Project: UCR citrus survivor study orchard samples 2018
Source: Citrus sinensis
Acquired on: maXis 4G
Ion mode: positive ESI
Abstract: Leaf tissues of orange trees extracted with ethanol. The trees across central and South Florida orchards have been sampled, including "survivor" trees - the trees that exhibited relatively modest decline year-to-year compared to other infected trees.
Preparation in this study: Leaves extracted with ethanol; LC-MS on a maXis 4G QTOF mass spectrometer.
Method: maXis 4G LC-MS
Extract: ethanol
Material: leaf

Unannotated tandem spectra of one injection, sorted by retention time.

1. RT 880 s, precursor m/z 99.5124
77.9990 7
78.9985 35
79.9963 6
82.9973 6
83.9981 14
84.9455 9
87.0039 21
88.0040 100
89.0012 6
94.9430 6
95.9890 5
96.0082 6
97.0093 72
98.0052 32

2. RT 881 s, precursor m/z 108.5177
77.9983 28
81.9374 4
82.9945 5
86.0082 6
87.0040 100
90.9486 4
95.0101 9
96.0092 61
97.0098 2
98.0139 8
99.0153 4
99.9478 7

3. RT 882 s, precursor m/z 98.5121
77.9978 39
82.9964 14
86.0047 5
86.9733 5
87.0042 100
87.0478 5
88.0052 11
90.9468 7
96.0098 36
97.0089 17

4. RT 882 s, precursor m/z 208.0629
84.9596 78
102.9682 8
112.9711 8
125.0083 5
125.9868 100
126.9852 9
128.0232 6
128.0617 5
128.9513 7
129.0075 10
129.9670 6
131.9767 5
133.9983 5
138.0170 5
143.9959 58
145.0033 5
158.0248 8
158.0666 5
158.9922 5
162.0061 17
163.9436 5
165.0214 5
165.0598 5
167.0157 19
167.0384 12
167.0903 5
171.0800 6
175.0235 8
176.0420 54
182.0157 5
185.0485 52
194.0584 8
200.0445 7
202.0036 8
206.0603 6
208.0603 37

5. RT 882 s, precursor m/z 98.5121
77.9256 5
77.9986 19
78.9990 2
81.9361 2
86.0050 5
87.0040 100
88.0049 22
88.0243 5
90.9488 3
96.0099 59
97.0081 13

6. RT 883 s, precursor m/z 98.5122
77.9988 24
82.9968 11
87.0039 100
88.0039 5
95.0087 3
96.0092 75
97.0103 9

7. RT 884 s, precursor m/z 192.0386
105.0541 33
105.9621 32
123.9647 31
128.9512 100
129.0672 39
129.9975 33
131.9738 52
138.0247 35
140.9508 41
149.0077 31
149.1175 31
149.9470 64
151.0115 62
155.9741 35
158.9725 48
159.0350 40
160.0281 36
168.0398 34
172.9860 33
176.0374 45
177.0594 36
181.0366 36
181.0876 38
189.0769 35
192.0380 100

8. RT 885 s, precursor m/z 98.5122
77.9988 23
82.9953 6
86.9818 3
87.0039 100
88.0041 7
88.0234 4
96.0086 58
97.0106 6

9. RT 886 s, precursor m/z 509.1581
213.0581 4
243.0671 2
251.0688 53
252.0711 7
253.0785 2
263.0638 2
269.0783 8
281.0795 100
282.0819 19
299.0910 12
300.0924 3
386.1127 7
401.1145 8

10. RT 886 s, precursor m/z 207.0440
84.9591 97
85.9647 9
88.9659 7
102.9703 14
113.9587 7
113.9701 8
118.9685 9
125.9867 100
127.0085 7
128.0635 11
128.9297 8
128.9499 18
130.1524 12
138.0070 7
141.9824 17
142.9858 7
143.9990 37
146.0219 7
146.9619 10
162.0115 13
167.0082 8
174.0388 7
175.0278 10
181.0779 7
184.0832 7
186.0204 7
187.0274 7
187.0737 9
188.1079 7
192.0397 9
196.0380 13
199.0623 9
200.0504 20
207.0446 34

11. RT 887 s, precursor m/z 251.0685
80.0813 3
98.9238 5
111.9865 4
115.9865 4
119.8995 3
130.9688 3
137.0588 3
144.9608 3
153.0405 4
170.0131 3
174.0264 4
186.9425 3
187.9734 4
190.0557 4
192.8850 3
198.0695 3
199.0767 4
200.7929 5
201.0606 4
206.0299 3
208.0609 5
210.9573 3
211.9429 3
215.0443 5
222.8968 3
225.0579 3
229.0818 9
230.0921 3
232.1619 3
243.0740 3
246.9633 3
248.0037 3
251.0665 100

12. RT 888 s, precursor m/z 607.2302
81.0312 3
125.0586 2
213.0555 3
243.1740 3
248.0596 2
259.0931 2
272.0746 3
281.0780 7
345.2430 6
346.2426 6
349.1415 100
350.1457 23
351.1455 4
371.1021 4
377.1039 3
386.1100 14
395.1174 2
491.1451 12

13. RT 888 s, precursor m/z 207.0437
84.9595 73
100.9554 4
103.9783 4
104.9556 5
115.0582 5
125.9860 100
126.9524 5
128.9523 6
130.9533 5
131.9731 6
141.9846 7
143.9939 22
146.9589 13
153.0654 6
159.0315 5
162.0058 11
167.0142 5
176.0406 7
184.9520 4
185.0588 7
186.0977 5
187.0081 5
194.0258 6
194.8648 5
196.0352 15
200.0477 8
200.9695 5
203.0312 7

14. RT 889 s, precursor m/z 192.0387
84.9608 23
101.0745 18
108.9547 16
111.9884 17
119.0740 19
123.9697 16
128.9509 51
131.0435 22
131.0867 27
131.9746 15
133.0287 15
135.0393 31
143.0243 21
146.9564 33
151.0223 23
152.9578 19
157.0650 36
160.0155 18
162.0273 15
164.9692 15
167.9856 22
170.0420 48
171.0386 16
172.0288 29
173.0600 19
173.1135 35
181.0342 31
183.0488 22
184.0519 19
185.0578 64
186.0640 31
189.0532 53
190.0347 35
192.0390 100

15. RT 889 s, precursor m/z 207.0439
84.9605 100
100.9565 21
109.0999 18
125.9875 85
128.9485 39
139.9871 17
141.9814 26
144.0606 20
146.9611 36
150.0247 24
153.0346 17
157.0122 22
158.0276 17
159.9734 18
162.0068 20
162.0620 17
167.0353 19
169.9877 18
170.0186 23
170.0423 19
173.0976 21
174.0220 26
182.0133 27
188.0323 24
190.0508 26
192.0626 18
196.0334 56
198.0402 18
200.0433 37
205.0369 22
207.0469 78

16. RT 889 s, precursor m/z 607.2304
125.0578 3
229.0876 2
243.0634 2
243.1712 3
259.0967 3
263.0659 3
272.0688 3
281.0766 10
282.0823 2
290.0820 2
345.2424 7
346.2451 9
349.1422 100
350.1452 26
351.1465 4
371.0997 2
386.1081 17
491.1422 12

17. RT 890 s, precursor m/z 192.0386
84.9498 10
109.9062 12
116.9686 17
127.9486 11
128.9521 91
129.9530 23
130.0750 13
131.9727 20
139.9877 12
145.0183 11
146.9595 20
147.1200 12
147.9709 11
148.9909 13
149.9414 19
150.0141 11
155.0153 11
159.0224 11
160.0179 41
171.0385 10
172.0264 100
175.0400 48
175.1588 12
178.9950 12
180.0352 11
181.0341 21
185.0601 49
186.0639 20
190.0398 12
192.0380 80

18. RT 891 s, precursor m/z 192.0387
105.9643 30
108.9315 15
116.9650 18
125.1474 15
128.9511 100
130.0726 12
131.9740 19
133.9592 13
146.9613 22
149.9400 20
150.0401 13
151.0106 12
159.0350 13
159.9688 19
160.0171 53
161.0308 14
167.9215 13
167.9774 18
169.0172 14
170.0409 24
171.0285 19
172.0242 50
176.0437 22
178.0296 18
178.0530 14
180.0447 13
181.0316 15
185.0572 45
187.0670 15
189.0541 27
192.0385 71

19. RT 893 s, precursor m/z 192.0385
113.9632 15
115.1155 17
116.9638 26
123.9691 23
128.0627 32
128.9501 100
131.9737 16
135.0420 30
143.8744 14
146.9548 16
148.0185 15
149.9429 16
156.0295 15
156.1236 16
159.0206 31
159.0350 32
160.0177 98
163.0253 16
168.0322 39
169.9521 19
170.9805 17
172.0289 47
173.0505 24
177.0447 14
180.0472 16
181.0336 32
185.0590 74
187.0458 22
188.0456 39
190.0311 15
192.0378 69

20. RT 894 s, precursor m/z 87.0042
77.0017 30
77.9989 40
82.9960 39
87.0053 100

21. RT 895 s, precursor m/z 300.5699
126.9664 6
143.0825 6
156.0944 5
167.0423 6
172.0496 10
175.0387 100
176.0420 7
179.8763 7
181.0623 7
185.0578 13
187.0385 11
189.0500 6
190.8704 6
193.8644 7
208.8805 17
211.0744 7
213.0553 28
214.0597 15
215.0665 6
229.0848 13
231.1012 33
232.1025 6
243.0686 15
253.8993 7
257.0722 6
259.1049 7
260.0352 9
266.0550 7
269.0504 8
271.0247 6
278.0416 7
279.0650 9
281.0771 6
288.0087 7
288.0839 6
297.0771 9

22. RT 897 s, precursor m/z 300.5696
147.0439 14
155.0866 15
163.0748 8
171.0800 8
172.8617 12
175.0394 100
176.0424 23
177.0401 8
182.0722 17
185.0595 34
187.0383 22
189.0517 13
199.0775 13
200.8673 9
211.0775 8
213.0195 13
213.0536 75
214.0656 15
220.8771 9
227.0702 8
228.0755 27
229.0837 25
231.1014 52
243.0665 13
257.0525 16
259.0994 21
272.0599 13
275.0584 17
277.9090 10
281.0765 13
286.0125 16
287.0735 11
288.0721 24
289.0617 12
290.0795 15
297.0473 9

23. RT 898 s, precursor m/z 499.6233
189.0518 5
213.0547 23
215.0692 3
227.0717 6
229.0871 39
230.0899 7
230.8939 4
242.0829 8
243.0649 27
243.1022 3
256.0465 4
258.0910 3
259.0959 75
260.1000 11
271.0527 11
280.0536 6
284.9899 4
285.0478 5
286.0114 7
289.0649 7
301.0167 4
302.9953 3
314.9989 5
329.0063 3
333.0034 3
370.0834 4
378.0880 4
384.0951 4
385.0901 100
386.0950 9
393.0930 5
394.0545 4
394.0944 50
395.0966 20
433.0894 5
455.7924 4

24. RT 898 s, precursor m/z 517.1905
161.0612 3
182.0693 3
185.0599 3
189.0531 8
198.0686 2
200.0481 2
201.0564 3
203.0694 2
205.0490 11
206.0514 3
213.0558 9
214.0582 3
215.0698 4
217.0501 8
218.0901 2
226.0610 5
227.0713 8
228.0421 5
228.0780 3
229.0500 26
229.0860 4
230.0529 4
232.9558 2
243.0652 26
244.0719 10
258.0920 5
259.0969 100
260.0989 12
291.0594 3
385.0890 3
394.0965 3
400.0980 13
401.0951 4
409.1021 9
410.1061 3
492.9551 4

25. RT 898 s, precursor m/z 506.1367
213.0529 3
229.0869 17
230.0904 2
243.0670 3
251.0688 40
252.0725 3
259.0968 34
260.1003 5
269.0799 6
281.0787 100
282.0830 7
299.0896 13
401.1042 2
506.1425 3

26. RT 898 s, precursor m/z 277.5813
131.0492 7
141.0686 4
151.0904 4
173.0643 6
175.0385 12
181.9459 4
182.0711 4
183.0773 9
187.0361 5
198.0196 4
200.0477 5
210.9688 4
211.0775 7
213.0552 64
214.0648 6
215.9743 4
220.1353 6
229.0899 5
231.9906 4
248.9836 6
254.0023 5
255.0571 4
255.2428 4
255.8781 5
256.0460 32
259.0988 11
262.0009 3
264.0523 5
264.1185 4
265.0516 100
266.0657 12
273.0605 12
274.0562 81
275.0666 17

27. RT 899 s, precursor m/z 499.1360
148.0560 5
213.0534 27
227.0686 5
228.0793 4
229.0865 62
230.0900 10
242.9751 4
243.0667 36
243.1002 5
245.1166 6
257.0808 5
258.0840 5
258.9695 6
259.0966 78
260.0976 12
265.0496 5
266.0782 5
267.0996 7
268.1049 14
280.0589 6
284.0107 5
286.0153 5
289.0631 8
290.0650 4
302.9939 9
314.9990 8
331.0300 5
332.0226 4
370.0850 7
384.0902 6
385.0923 100
386.1001 12
392.1266 4
393.1049 4
394.0989 56
395.0913 5

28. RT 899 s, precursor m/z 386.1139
157.0693 7
171.0440 6
172.0527 12
173.0596 7
175.0387 14
183.0854 6
184.0547 14
185.0601 33
186.0647 11
187.0404 9
198.0676 6
200.0496 15
213.0556 100
214.0591 16
228.0775 35
229.0868 46
230.0871 10
243.0621 16
259.0960 27
260.1016 8
280.0551 18
322.0760 7
327.1467 8
329.0070 9
343.0337 9
345.0339 10
345.2390 7
346.0161 10
349.1401 9
361.0447 10
362.0662 7
370.0866 6
372.1203 10
377.1160 7
379.0725 12
386.1090 14

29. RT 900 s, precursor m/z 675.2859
95.0860 3
163.1544 3
205.0547 3
215.0725 3
229.0398 3
229.0863 3
241.0881 2
243.0643 8
243.1715 3
244.0717 3
257.0832 3
259.0931 7
276.9787 4
293.1198 3
311.1359 3
313.0166 3
333.0280 2
345.2363 14
346.2410 10
346.9861 3
349.1404 100
350.1457 44
351.1488 9
369.0190 4
400.0948 4
401.1110 3
407.0271 2
415.0856 4
417.0527 2
433.1039 6
434.1310 5
435.0966 2
449.1338 5
451.1260 3
553.0593 3
673.1833 4

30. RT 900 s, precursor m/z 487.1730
175.0399 4
185.0569 2
189.0552 10
201.0548 5
201.0898 2
203.0359 3
205.0512 8
213.0548 14
214.0610 6
216.0789 2
217.0497 5
227.0712 10
228.0748 3
229.0500 33
229.0863 26
230.0536 6
230.0907 5
244.0738 5
259.0974 100
260.1018 14
370.0845 6
379.0873 3
380.0942 2
386.1066 3

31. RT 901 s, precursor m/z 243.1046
77.0400 8
102.0496 2
103.0552 14
115.0558 6
128.0635 3
131.0507 10
144.0578 6
145.0631 2
147.0457 2
157.0646 3
159.0453 4
173.0606 5
175.0394 8
183.0810 3
185.0610 7
187.0419 9
189.0560 100
190.0603 5
200.0512 3
201.0551 12
203.0706 3
210.0716 3
211.0783 3
215.0710 3
228.0400 2
229.0888 5
243.1025 42
